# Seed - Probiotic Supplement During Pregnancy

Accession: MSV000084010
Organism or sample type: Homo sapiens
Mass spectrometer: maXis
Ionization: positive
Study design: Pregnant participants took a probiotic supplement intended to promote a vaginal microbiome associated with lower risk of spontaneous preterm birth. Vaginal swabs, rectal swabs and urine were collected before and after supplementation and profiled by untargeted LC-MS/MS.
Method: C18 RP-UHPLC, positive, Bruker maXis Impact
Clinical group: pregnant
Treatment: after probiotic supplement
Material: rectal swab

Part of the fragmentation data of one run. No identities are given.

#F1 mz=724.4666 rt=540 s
over 30%:
724.469
up to 5%:
133.087,593.322,594.331,621.319,721.482,722.455

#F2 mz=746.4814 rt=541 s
over 30%:
746.479
up to 5%:
80.950,133.087,446.225

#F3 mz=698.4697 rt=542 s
over 30%:
698.471
up to 5%:
80.948,85.103,337.106,696.505

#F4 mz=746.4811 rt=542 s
over 30%:
746.482
up to 5%:
743.494,744.505

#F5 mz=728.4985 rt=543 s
over 30%:
728.499
5 to 30%:
724.966,725.481,725.833,726.167
up to 5%:
724.482,724.816,725.157,725.764,725.974,726.499,726.561,726.821,726.985

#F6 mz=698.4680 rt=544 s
over 30%:
698.467
up to 5%:
447.301,695.628

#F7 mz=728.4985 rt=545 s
over 30%:
728.499
5 to 30%:
725.828
up to 5%:
337.102,724.977,725.488,725.974,726.166,726.499,726.826

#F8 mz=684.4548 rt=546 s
over 30%:
684.454
5 to 30%:
661.448,661.951,680.943,681.442,681.946
up to 5%:
115.077,295.010,385.243,658.431,662.462,682.452

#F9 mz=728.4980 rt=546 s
over 30%:
728.499
up to 5%:
724.972,725.498,725.833,726.166,726.493

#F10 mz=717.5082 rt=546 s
over 30%:
117.092,157.105,175.135,186.123,233.177,331.212,389.253,447.295,448.298,505.334,563.380,621.417,679.461
5 to 30%:
564.377

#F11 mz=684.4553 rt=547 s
over 30%:
684.453
5 to 30%:
661.444,680.938,681.454
up to 5%:
184.887,226.955,423.375,661.963,662.448,681.522,681.941,682.450

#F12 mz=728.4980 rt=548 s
over 30%:
728.498
up to 5%:
337.107,725.496,725.828,726.167,726.506

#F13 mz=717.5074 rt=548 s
over 30%:
117.093,157.104,175.134,233.176,331.212,389.253,447.295,505.338,563.379,621.422,679.460
5 to 30%:
115.077,157.122,503.319

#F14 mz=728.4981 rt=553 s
over 30%:
728.497
5 to 30%:
725.498,725.833,726.167,726.498
up to 5%:
115.076,337.106,725.407,726.059,726.442,726.626,726.829

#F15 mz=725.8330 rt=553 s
over 30%:
723.393,725.830
5 to 30%:
337.105,667.326
up to 5%:
593.332,668.333,669.322,723.510

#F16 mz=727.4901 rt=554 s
over 30%:
725.497,725.833,727.491
up to 5%:
337.106,724.825,725.163,725.394

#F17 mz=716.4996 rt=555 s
over 30%:
713.476,713.975,714.481
5 to 30%:
115.075,117.092,233.177,313.194,438.290,447.293,525.350,714.978
up to 5%:
387.231,409.269,445.280

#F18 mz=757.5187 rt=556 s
over 30%:
757.519
up to 5%:
753.983,754.493,755.559

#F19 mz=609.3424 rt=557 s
over 30%:
607.327,609.340
up to 5%:
125.096,355.078,607.464

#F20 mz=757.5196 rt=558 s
over 30%:
757.520
up to 5%:
756.514,757.008

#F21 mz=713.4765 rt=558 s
over 30%:
713.476
5 to 30%:
117.091,262.258,496.334,690.474
up to 5%:
99.082,137.108,175.133,371.241,409.269,447.292,505.341,690.980,710.420

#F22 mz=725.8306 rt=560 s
over 30%:
725.830
up to 5%:
261.134,337.106,411.365,722.483,723.424,723.528

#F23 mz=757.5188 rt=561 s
over 30%:
757.519
5 to 30%:
756.511,757.012

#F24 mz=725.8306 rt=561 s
over 30%:
725.831
up to 5%:
337.105,723.487

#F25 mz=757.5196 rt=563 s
over 30%:
757.519
5 to 30%:
756.510,757.013
up to 5%:
757.890

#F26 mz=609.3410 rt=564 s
over 30%:
609.342
5 to 30%:
607.324
up to 5%:
64.982,80.951,606.859

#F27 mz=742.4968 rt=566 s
over 30%:
742.496
5 to 30%:
387.235,445.279,619.415
up to 5%:
115.076,117.095,175.134,311.183,447.291,503.316,621.438,719.498,739.525,739.575

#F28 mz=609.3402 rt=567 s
over 30%:
607.328,609.341

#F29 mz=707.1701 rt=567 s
over 30%:
707.169
up to 5%:
108.088,117.092,166.128,223.066,224.068,225.059,281.053,301.063,355.072,356.072,357.072,358.070,447.293

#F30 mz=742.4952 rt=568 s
over 30%:
742.497
up to 5%:
115.077,388.234,389.253,443.271,445.274,503.318,505.331,561.357,719.490,719.986,725.492,737.503,739.563

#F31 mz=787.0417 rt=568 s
over 30%:
787.040
up to 5%:
184.076,260.238,337.107,715.794,758.028,783.548,783.593,783.874,784.599,785.536

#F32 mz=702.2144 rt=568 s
over 30%:
223.064,299.066,355.071,356.073
5 to 30%:
117.093,149.044,267.002,281.051,285.014,341.022,357.068,359.030,371.101,429.093

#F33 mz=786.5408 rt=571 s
over 30%:
786.540
up to 5%:
785.534,785.616,786.035

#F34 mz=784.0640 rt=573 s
over 30%:
117.093,157.107,157.122,331.210,389.253,447.295,505.335,563.375,621.417,679.459,725.497,725.832,726.503,781.508

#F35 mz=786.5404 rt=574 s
over 30%:
786.540
5 to 30%:
785.532,786.034
up to 5%:
785.618

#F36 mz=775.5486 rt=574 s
over 30%:
115.077,117.092,157.105,157.123,175.135,186.125,233.176,389.252,447.293,505.336,563.379,621.420,679.464,737.504

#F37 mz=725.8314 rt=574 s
over 30%:
725.831
up to 5%:
337.108,447.289,467.318,722.496,723.500

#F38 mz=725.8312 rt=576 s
over 30%:
725.830
up to 5%:
337.107,380.248,409.256,438.284,679.460,685.436,723.495

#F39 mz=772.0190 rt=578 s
over 30%:
772.019
5 to 30%:
115.078,117.093,175.135,331.211,387.239,389.251,445.279,447.293,503.316,505.342,563.380,621.419,677.453

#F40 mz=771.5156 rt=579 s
over 30%:
771.516
5 to 30%:
115.077,117.093,447.294,505.333
up to 5%:
175.135,387.238,445.279,561.371,563.376,619.406,621.431,679.459,737.496

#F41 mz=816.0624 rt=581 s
over 30%:
816.062
up to 5%:
337.107,726.174,814.465,814.549

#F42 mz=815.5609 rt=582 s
over 30%:
815.561
5 to 30%:
814.552
up to 5%:
815.058

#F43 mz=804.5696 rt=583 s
over 30%:
117.093,157.124,175.134,186.125,233.175,389.253,447.294,505.335,563.377,621.419,679.463,737.505,795.550,802.881

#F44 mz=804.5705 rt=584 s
over 30%:
115.077,117.092,157.105,175.134,186.125,233.175,389.251,447.296,505.335,563.375,621.419,679.463,737.499,795.547

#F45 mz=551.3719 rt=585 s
over 30%:
551.372
5 to 30%:
549.369
up to 5%:
174.075,209.035,247.049,249.064,307.082

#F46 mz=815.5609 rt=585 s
over 30%:
815.561
5 to 30%:
814.552,815.055

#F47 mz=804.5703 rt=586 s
over 30%:
115.077,117.092,157.105,175.135,186.125,233.176,389.252,447.295,505.336,563.379,621.420,679.461,737.504,795.546

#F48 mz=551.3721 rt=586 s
over 30%:
551.371
5 to 30%:
247.046
up to 5%:
115.968,174.072,184.891,207.018,232.120,251.056,305.095,307.094,505.332

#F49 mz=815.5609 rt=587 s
over 30%:
815.561
5 to 30%:
814.553,815.055
up to 5%:
815.923

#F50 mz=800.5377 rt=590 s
over 30%:
800.537
5 to 30%:
115.078,117.093,175.133,233.176,389.251,447.297,503.318,505.340,563.382,621.419,679.462,737.502,795.545

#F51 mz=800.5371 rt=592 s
over 30%:
800.536
5 to 30%:
117.093,233.177,447.293,505.340,563.379,621.426,679.456
up to 5%:
197.118,389.250,445.284,503.323,737.511,795.556

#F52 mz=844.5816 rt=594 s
over 30%:
844.582
5 to 30%:
841.581,841.916,842.255,842.585
up to 5%:
337.108,841.829,842.409,842.913

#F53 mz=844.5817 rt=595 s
over 30%:
844.582
5 to 30%:
841.582,841.913,842.248
up to 5%:
117.091,337.105,447.298,842.580,842.914

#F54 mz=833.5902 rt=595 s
over 30%:
115.077,117.093,157.125,175.134,186.125,233.178,389.253,447.293,505.335,563.379,621.419,679.460,737.504,795.544

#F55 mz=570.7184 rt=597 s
over 30%:
570.719
up to 5%:
174.071,189.009,203.092,232.120,371.239,563.372

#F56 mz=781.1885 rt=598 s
over 30%:
781.188
5 to 30%:
355.069,357.070
up to 5%:
73.050,223.063,281.050,299.063,356.071,358.071,360.032,371.102,430.093,431.088,725.829

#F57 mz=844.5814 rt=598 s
over 30%:
844.581
up to 5%:
841.577,841.916,842.251,842.579,842.916

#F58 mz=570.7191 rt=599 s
over 30%:
570.718
up to 5%:
174.070,175.069,189.009,203.092,209.035,247.050,249.062,307.107,313.207,389.243,423.192,539.280,567.394

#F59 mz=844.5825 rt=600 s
over 30%:
844.582
up to 5%:
841.578,841.914,842.250,842.583

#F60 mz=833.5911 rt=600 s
over 30%:
99.082,115.077,117.093,157.123,175.134,233.178,389.254,447.294,505.336,563.378,621.422,679.462,737.505,795.544

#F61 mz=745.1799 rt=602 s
over 30%:
745.179
5 to 30%:
743.554
up to 5%:
299.061,337.107,725.492,725.833,742.495

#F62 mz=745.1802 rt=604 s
over 30%:
745.178
up to 5%:
284.802,337.106,554.866,725.490,725.835,742.500,743.518

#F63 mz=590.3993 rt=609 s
over 30%:
590.400
up to 5%:
115.963,174.072,177.129,178.132,247.047,307.110,365.144,559.013,563.378,587.550

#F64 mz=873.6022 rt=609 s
over 30%:
873.602
up to 5%:
175.134,186.127,190.903,389.252,871.590

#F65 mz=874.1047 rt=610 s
over 30%:
874.104
5 to 30%:
872.595
up to 5%:
621.418

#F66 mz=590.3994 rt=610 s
over 30%:
590.400
up to 5%:
115.964,174.073,177.130,203.095,232.111,247.046,249.069,263.164,365.140,539.278,543.978,563.376,588.408

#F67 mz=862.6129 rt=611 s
over 30%:
117.092,157.105,157.123,175.135,186.126,233.176,389.253,447.293,505.338,563.376,621.423,679.460,737.501,795.546

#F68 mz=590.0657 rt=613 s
over 30%:
590.065
up to 5%:
115.967,174.074,177.130,203.095,247.046,249.063,289.097,307.104,365.150,389.248,447.292,505.326,563.375

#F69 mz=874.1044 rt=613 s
over 30%:
874.103
5 to 30%:
872.595
up to 5%:
737.504

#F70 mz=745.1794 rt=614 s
over 30%:
745.178
up to 5%:
115.077,380.259,409.274,447.292,496.329,737.507,743.554

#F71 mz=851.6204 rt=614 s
over 30%:
108.087,115.077,117.092,137.107,157.124,175.134,233.175
5 to 30%:
87.046,99.082,166.129,195.150,291.218,309.230,425.312

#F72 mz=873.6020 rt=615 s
over 30%:
873.602
5 to 30%:
872.595,873.095

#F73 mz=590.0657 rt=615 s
over 30%:
590.065
up to 5%:
174.075,191.024,203.095,209.033,233.117,247.048,249.064,261.139,305.093,365.140,389.257,505.335,563.379

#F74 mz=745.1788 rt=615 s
over 30%:
745.179
up to 5%:
115.966,261.134,290.156,467.320,496.341,621.419,738.503,743.233

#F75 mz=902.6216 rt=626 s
over 30%:
902.622
up to 5%:
69.048,157.124,447.294,622.427

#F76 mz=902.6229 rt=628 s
over 30%:
902.622
up to 5%:
69.046,117.094,186.126,563.378

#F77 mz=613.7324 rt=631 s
over 30%:
610.082,610.342,610.417,610.752
5 to 30%:
191.021,247.049,249.065,365.145,447.294,505.338,563.378,609.741,611.083,611.346

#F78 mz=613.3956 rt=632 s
over 30%:
610.081,610.415
5 to 30%:
609.746,610.344,610.751,611.079
up to 5%:
174.073,209.032,423.191,539.274,609.407,611.347

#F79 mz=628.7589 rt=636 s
over 30%:
628.758
up to 5%:
115.075,115.966,174.075,191.024,203.092,307.108,355.071,423.195,505.337,621.431,625.051,626.050,626.379

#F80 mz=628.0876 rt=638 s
over 30%:
625.039,628.087
5 to 30%:
117.960,175.070,203.094,232.115,249.065,355.069,389.249,563.381
up to 5%:
119.960,447.296,621.420,626.509

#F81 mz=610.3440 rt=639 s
over 30%:
607.324,610.343
5 to 30%:
87.044,115.077,117.094,175.134,505.334,563.378,608.328
up to 5%:
115.966,137.110,157.122,447.291,503.321

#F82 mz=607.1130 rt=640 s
over 30%:
87.047,99.082,117.093,135.968,157.123,175.135,605.312,605.420
5 to 30%:
101.063,115.077,177.127

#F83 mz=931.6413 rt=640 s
over 30%:
931.643
up to 5%:
117.094,117.960,157.104,175.138,186.124,365.139,389.253,505.340,563.381

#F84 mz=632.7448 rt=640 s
over 30%:
629.096,629.428,629.763
5 to 30%:
249.063,630.097,630.429
up to 5%:
174.071,175.071,247.049,481.233,505.334,563.381,621.417,628.760

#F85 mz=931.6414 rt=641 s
over 30%:
931.644
up to 5%:
99.080,117.964,157.107,186.124,447.289,621.438,640.408,678.447,679.461,738.498,795.553,853.586

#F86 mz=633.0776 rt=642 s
over 30%:
629.427,629.762,630.098
5 to 30%:
174.075,203.095,247.051,305.090,307.107,447.291,505.332,597.309,621.419,629.100,630.428

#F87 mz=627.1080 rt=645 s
over 30%:
624.034
5 to 30%:
174.073,204.092,232.114,409.270,447.294,505.340,542.011,621.418,623.034,625.035
up to 5%:
155.079,438.289,477.994

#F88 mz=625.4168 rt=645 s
over 30%:
622.030
5 to 30%:
540.007,623.033
up to 5%:
393.972,475.995,477.991,558.019

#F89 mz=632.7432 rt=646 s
over 30%:
629.095,629.428,629.762
5 to 30%:
628.761,630.098
up to 5%:
174.072,247.050,249.063,447.295,505.339,563.380,621.419,630.429

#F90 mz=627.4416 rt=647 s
over 30%:
624.034
5 to 30%:
174.073,389.250,447.297,505.335,542.014,563.373,625.040
up to 5%:
203.093,232.115,262.135,479.990,597.322,621.422

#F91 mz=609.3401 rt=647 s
over 30%:
609.342
5 to 30%:
117.092,175.134,607.325
up to 5%:
59.054,87.046,99.082,101.097,108.088,115.077,157.122,233.178,331.205,389.251
